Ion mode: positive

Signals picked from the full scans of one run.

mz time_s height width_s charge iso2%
634.594 899 4.7e1 12 - -
605.544 899 4.4e1 5 - -
439.377 899 4.4e1 4 - -
487.360 899 4.1e1 6 - -
174.957 899 3.4e1 6 - -
313.896 899 3.3e1 8 - -
420.338 899 3.2e1 5 - -
633.579 899 3.2e1 11 - -
804.549 899 3.1e1 6 - -
566.535 900 8.4e1 17 - -
530.447 900 8.3e1 9 - -
608.577 900 6.6e1 10 - -
523.474 900 6.6e1 3 - -
615.461 900 6.2e1 8 - -
616.431 900 3.9e1 7 - -
471.451 900 3.2e1 12 - -
526.417 900 1.2e2 4 - -
456.437 900 8.5e1 6 1 -
502.413 900 8.3e1 30 - -
401.275 900 5.3e1 12 - -
539.513 900 4.4e1 6 - -
636.614 900 4.2e1 6 - -
619.564 900 3.5e1 6 - -
558.478 901 7.5e1 8 - -
245.876 901 5.2e1 17 - -
589.509 901 4.9e1 7 - -
579.531 901 4.5e1 4 - -
428.409 901 4.1e1 3 - -
437.366 901 3.9e1 4 - -
146.978 901 3.3e1 4 - -
562.498 901 7.7e1 6 - -
526.513 901 5.2e1 4 1 -
427.377 901 3.1e1 8 - -
473.354 901 3.1e1 5 - -
454.415 902 1.1e2 9 - -
490.419 902 1.1e2 12 - -
542.420 902 1.0e2 5 - -
584.461 902 6.8e1 6 - -
485.366 902 5.8e1 10 - -
632.583 902 5.6e1 5 - -
